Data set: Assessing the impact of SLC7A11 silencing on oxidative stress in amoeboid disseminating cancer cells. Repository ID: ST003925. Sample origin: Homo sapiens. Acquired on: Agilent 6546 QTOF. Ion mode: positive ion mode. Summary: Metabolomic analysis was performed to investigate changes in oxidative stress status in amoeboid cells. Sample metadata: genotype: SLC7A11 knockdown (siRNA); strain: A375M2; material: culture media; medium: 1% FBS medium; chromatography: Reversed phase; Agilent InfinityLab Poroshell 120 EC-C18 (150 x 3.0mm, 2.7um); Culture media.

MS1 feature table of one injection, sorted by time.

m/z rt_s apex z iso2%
137.045 470 3.7e4 - -
160.041 470 1.7e4 - -
404.190 470 1.4e4 - -
451.212 470 1.3e4 1 -
127.061 470 1.3e4 - -
519.172 470 1.1e4 - -
505.030 470 9.9e3 - -
350.117 470 8.4e3 - -
635.393 470 7.1e3 - -
579.149 470 6.8e3 - -
510.121 471 5.1e4 1 -
289.087 471 5.0e4 - -
521.006 471 4.7e4 1 -
657.150 471 3.5e4 1 -
202.051 471 3.2e4 - -
306.096 471 3.2e4 - -
651.134 471 3.1e4 1 -
444.141 471 2.5e4 1 -
269.054 471 2.4e4 - -
131.037 471 2.3e4 - -
585.152 471 2.2e4 1 -
260.089 471 1.7e4 - -
542.987 471 1.7e4 - -
679.133 471 1.6e4 - -
494.144 471 1.3e4 1 30
564.970 471 1.2e4 - -
428.163 471 1.1e4 - -
133.052 471 1.1e4 - -
549.003 471 1.0e4 - -
673.117 471 9.9e3 - -
527.021 471 9.3e3 - -
607.135 471 8.7e3 - -
261.073 471 8.4e3 - -
570.987 471 7.9e3 - -
251.075 471 7.7e3 - -
558.951 471 7.1e3 - -
320.078 471 7.0e3 - -
827.094 471 6.9e3 - -
310.106 471 6.7e3 - -
871.055 471 6.5e3 - -
385.241 472 5.2e4 1 -
107.055 472 3.9e4 1 -
407.223 472 2.9e4 1 -
120.210 472 2.7e4 - -
336.150 472 2.4e4 1 -
360.123 472 1.7e4 1 -
532.103 472 1.3e4 - -
609.218 472 1.1e4 - -
485.354 472 1.1e4 - -
326.075 472 9.8e3 - -
183.057 472 8.8e3 - -
146.059 472 7.7e3 - -
223.049 472 7.6e3 - -
184.041 473 2.6e4 1 -
405.171 473 2.5e4 1 -
104.048 473 1.9e4 - -
227.100 473 1.4e4 - -
810.322 473 1.0e4 1 -
197.987 473 6.9e3 - -
865.044 473 6.5e3 - -
390.130 474 3.4e4 1 -
682.074 474 1.2e4 - -
319.133 474 1.2e4 - -
190.051 474 1.2e4 - -
156.100 474 1.0e4 - -
106.064 474 1.0e4 - -
467.163 474 9.6e3 - -
156.010 474 7.0e3 - -
489.145 474 6.6e3 - -
512.127 475 2.5e4 1 -
506.113 475 2.3e4 1 -
593.089 475 1.8e4 - -
200.090 475 1.3e4 - -
704.054 475 7.8e3 - -
688.089 475 7.1e3 - -
791.032 475 6.5e3 - -
534.186 476 4.0e4 1 -
518.209 476 2.3e4 1 -
117.056 476 2.2e4 - -
101.037 476 2.1e4 - -
353.132 476 1.8e4 - -
401.975 476 1.7e4 - -
599.105 476 1.3e4 1 -
397.108 476 1.2e4 - -
148.074 476 1.1e4 - -
538.120 476 9.0e3 - -
354.134 476 8.3e3 - -
572.134 476 8.1e3 - -
578.148 476 8.0e3 - -
234.059 476 7.9e3 - -
190.016 476 7.5e3 - -
589.035 476 7.2e3 - -
531.083 476 6.9e3 - -
540.191 476 6.7e3 - -
210.048 477 3.9e4 1 -
204.031 477 3.5e4 1 -
283.069 477 2.0e4 - -
391.091 477 1.4e4 - -
364.017 477 1.2e4 - -
567.052 477 1.2e4 - -
242.915 477 1.1e4 - -
299.059 477 9.4e3 - -
417.941 477 7.4e3 - -
250.036 477 6.8e3 - -
423.140 478 4.5e4 1 -
261.088 478 2.5e4 1 -
220.933 478 1.5e4 - -
445.121 478 1.0e4 - -
258.072 479 3.4e4 1 11
483.188 479 2.4e4 - -
198.951 479 2.3e4 - -
456.006 479 2.0e4 - -
142.085 479 1.6e4 - -
116.033 479 1.5e4 - -
128.001 479 1.4e4 - -
224.087 479 1.3e4 - -
418.047 479 1.1e4 - -
113.058 479 1.1e4 - -
653.133 479 1.1e4 - -
160.095 479 1.0e4 - -
512.149 479 7.9e3 - -
471.972 479 7.8e3 - -
869.198 479 7.1e3 - -
675.111 479 6.5e3 - -
434.025 480 5.2e4 1 -
411.220 480 4.8e4 1 -
753.219 480 2.5e4 1 -
433.202 480 2.3e4 1 -
320.118 480 1.4e4 - -
150.076 480 1.3e4 - -
737.240 480 7.2e3 - -
886.032 480 6.4e3 - -
710.072 481 3.0e4 1 -
540.126 481 2.4e4 1 -
847.216 481 2.0e4 1 22
517.143 481 1.7e4 - -
991.320 481 1.5e4 - -
1013.300 481 1.3e4 - -
716.088 481 1.2e4 - -
694.101 481 9.9e3 - -
1029.266 481 9.9e3 - -
732.053 481 9.9e3 - -
907.241 481 8.3e3 - -
350.095 481 7.8e3 - -
658.214 481 7.1e3 - -
218.938 481 6.4e3 - -
262.040 482 4.1e4 - -
110.059 482 3.7e4 - -
376.143 482 3.4e4 1 -
101.070 482 3.2e4 - -
114.090 482 3.0e4 - -
181.095 482 2.3e4 - -
115.085 482 1.8e4 - -
158.959 482 1.8e4 - -
211.386 482 1.7e4 - -
141.101 482 1.6e4 - -
110.095 482 1.6e4 - -
490.110 482 1.5e4 - -
193.131 482 1.5e4 - -
556.093 482 1.1e4 - -
424.112 482 9.1e3 - -
167.116 482 9.0e3 - -
127.085 482 8.8e3 - -
562.109 482 8.1e3 - -
176.970 482 7.7e3 - -
244.029 482 7.6e3 - -
170.116 483 3.4e4 - -
478.153 483 2.9e4 1 9
211.402 483 1.4e4 - -
243.168 483 1.4e4 - -
339.087 483 1.3e4 - -
267.090 483 1.1e4 - -
125.070 483 9.8e3 - -
233.057 483 7.6e3 - -
141.137 483 7.6e3 - -
931.294 484 4.6e4 1 19
474.086 484 3.9e4 - -
909.214 484 3.5e4 1 17
241.116 484 1.8e4 - -
742.227 484 1.4e4 - -
1047.232 484 1.3e4 - -
269.054 484 1.3e4 - -
457.119 484 7.4e3 - -
903.257 484 7.4e3 - -
437.250 485 3.8e4 - -
159.029 485 2.3e4 - -
438.180 485 1.9e4 - -
1525.464 485 1.8e4 - -
872.332 485 1.2e4 - -
199.069 485 1.0e4 - -
436.411 485 9.8e3 2 -
434.137 485 8.2e3 - -
376.114 488 3.2e4 1 6
247.072 488 1.5e4 - -
682.203 488 7.6e3 - -
433.135 489 2.4e4 - -
184.041 489 2.2e4 - -
160.021 489 1.3e4 - -
142.031 489 8.6e3 - -
277.115 490 3.4e4 1 -
1308.403 490 2.5e4 - -
1306.902 490 2.3e4 1 15
313.082 490 1.2e4 - -
230.046 491 1.3e4 - -
1525.469 496 2.0e4 - -
203.072 496 1.0e4 - -
580.178 496 7.0e3 - -
375.111 497 6.8e3 - -
131.036 498 1.1e4 - -
1525.999 498 6.8e3 - -
874.272 499 3.6e4 1 6
1523.966 499 2.5e4 2 -
1525.967 499 1.1e4 1 -
1309.403 499 9.5e3 1 -
1526.469 499 7.6e3 - -
306.096 500 4.4e4 - -
289.086 500 4.0e4 - -
870.269 500 4.0e4 - -
186.056 500 2.9e4 1 11
202.051 500 2.4e4 - -
436.386 500 1.5e4 - -
289.069 500 1.1e4 - -
304.093 500 9.9e3 - -
1305.400 500 6.9e3 - -
893.250 501 5.0e4 1 23
1288.391 501 1.9e4 1 33
1000.311 501 1.3e4 1 -
1344.347 501 1.3e4 1 -
1328.378 501 9.4e3 - -
1482.363 501 8.2e3 1 -
372.123 502 4.2e4 - -
259.094 502 3.5e4 1 -
909.216 502 3.3e4 1 16
185.036 502 2.9e4 1 -
853.259 502 2.2e4 1 19
1047.233 502 1.4e4 1 -
1085.178 502 1.3e4 1 -
160.041 502 1.2e4 - -
129.064 502 1.1e4 - -
418.493 502 9.0e3 3 -
457.119 502 8.8e3 - -
440.148 502 8.6e3 - -
215.046 502 8.2e3 - -
418.570 502 7.9e3 3 -
418.618 502 7.2e3 3 -
327.152 503 5.0e4 1 -
615.166 503 3.7e4 1 16
135.054 503 2.8e4 - -
187.052 503 1.8e4 - -
875.239 503 1.8e4 1 -
293.081 503 1.5e4 1 -
139.031 503 1.3e4 - -
418.396 503 1.3e4 1 -
266.093 503 1.3e4 - -
835.248 503 1.3e4 1 -
418.471 503 1.1e4 2 -
418.447 503 1.0e4 2 -
418.423 503 1.0e4 3 -
141.047 503 9.6e3 - -
418.519 503 8.6e3 2 -
1029.221 503 7.5e3 - -
418.775 503 7.2e3 - -
418.549 503 7.1e3 - -
636.059 503 7.1e3 - -
1069.208 503 6.5e3 - -
876.240 503 6.5e3 - -
715.142 504 5.0e4 1 16
650.047 504 4.0e4 1 12
261.128 504 3.5e4 1 -
418.370 504 2.4e4 - -
456.075 504 2.2e4 - -
587.162 504 1.7e4 1 -
891.206 504 1.1e4 1 -
291.131 504 9.3e3 - -
281.076 504 8.7e3 - -
1067.169 504 8.5e3 - -
737.123 504 6.6e3 - -
632.037 505 1.7e4 - -
281.096 505 1.1e4 - -
462.092 505 8.3e3 - -
634.071 505 7.5e3 1 -
229.152 506 5.0e4 1 -
169.132 506 2.1e4 - -
275.158 506 1.7e4 1 -
188.090 506 1.7e4 - -
197.988 506 1.6e4 - -
142.085 506 1.4e4 - -
215.137 506 1.2e4 - -
358.198 506 1.2e4 - -
144.100 506 1.1e4 - -
100.111 506 1.1e4 - -
156.101 506 9.3e3 - -
687.994 506 8.4e3 - -
197.087 506 7.4e3 - -
547.169 506 6.6e3 - -
379.194 507 1.7e4 - -
859.262 507 7.5e3 - -
1091.184 507 6.9e3 1 -
877.274 508 2.6e4 1 16
397.205 508 2.5e4 1 -
915.223 508 1.1e4 1 -
899.251 508 1.0e4 1 -
296.129 508 9.2e3 - -
267.094 508 8.9e3 - -
277.113 509 4.4e4 1 -
883.278 509 3.7e4 1 18
480.094 509 3.5e4 1 7
628.020 509 2.9e4 3 -
656.053 509 2.8e4 1 9
177.062 509 2.4e4 - -
106.039 509 1.9e4 - -
905.258 509 1.6e4 1 -
635.348 509 1.3e4 3 -
148.049 509 1.2e4 - -
672.026 509 1.1e4 1 -
155.080 509 1.1e4 - -
119.035 509 1.1e4 - -
269.111 509 1.1e4 - -
921.229 509 9.6e3 1 -
132.042 509 8.7e3 - -
486.106 509 8.5e3 1 -
178.070 509 8.0e3 - -
255.131 509 7.9e3 - -
832.015 509 7.2e3 - -
1097.186 509 7.0e3 1 -
108.054 509 6.8e3 - -
186.006 509 6.7e3 - -
579.195 510 2.2e4 1 -
293.108 510 1.8e4 - -
306.188 510 1.3e4 - -
140.000 510 1.3e4 - -
125.539 510 1.1e4 - -
290.099 510 1.1e4 - -
694.002 510 7.2e3 - -
349.136 510 7.1e3 - -
678.034 510 6.6e3 - -
601.177 510 6.5e3 - -
103.053 511 2.7e4 - -
121.990 511 8.9e3 - -
480.164 511 8.6e3 - -
158.959 512 3.9e4 - -
173.079 512 2.8e4 1 -
116.940 512 2.2e4 - -
428.825 512 1.6e4 - -
198.939 512 1.3e4 - -
300.164 512 1.2e4 - -
138.090 512 7.8e3 - -
502.083 512 6.9e3 - -
293.042 513 2.6e4 1 -
236.898 513 2.1e4 - -
102.924 513 1.8e4 - -
469.004 513 1.4e4 1 -
218.938 513 1.2e4 - -
298.868 513 1.1e4 - -
200.927 513 1.0e4 - -
323.132 513 1.0e4 - -
218.887 513 9.1e3 - -
345.114 513 8.9e3 - -
299.059 513 8.8e3 - -
140.949 513 7.9e3 - -
117.930 513 7.1e3 - -
112.111 513 6.5e3 - -
180.928 514 1.3e4 - -
469.149 515 4.6e4 1 7
390.878 515 2.3e4 - -
275.105 515 2.3e4 - -
417.171 515 2.1e4 - -
116.069 515 2.0e4 - -
329.079 515 1.7e4 - -
195.111 515 1.7e4 - -
297.085 515 1.5e4 - -
242.098 515 1.3e4 - -
349.107 515 1.1e4 1 -
374.138 515 1.0e4 - -
246.932 515 9.5e3 - -
235.117 515 9.1e3 - -
130.064 515 8.5e3 - -
186.147 515 7.7e3 - -
302.889 515 7.7e3 - -
263.097 515 6.4e3 - -
491.130 516 4.7e4 1 8
212.072 516 4.4e4 1 -
130.049 516 4.2e4 - -
181.095 516 3.6e4 1 -
561.058 516 1.8e4 2 -
450.100 516 1.5e4 - -
110.059 516 1.5e4 - -
450.154 516 1.4e4 - -
132.100 516 1.4e4 - -
333.149 516 1.4e4 - -
418.171 516 1.3e4 - -
614.164 516 1.0e4 - -
238.022 516 1.0e4 - -
227.100 516 9.8e3 - -
281.122 516 9.1e3 - -
340.592 516 9.0e3 - -
1089.176 516 8.8e3 1 38
473.094 516 8.4e3 - -
133.052 516 8.3e3 - -
465.089 516 8.2e3 - -
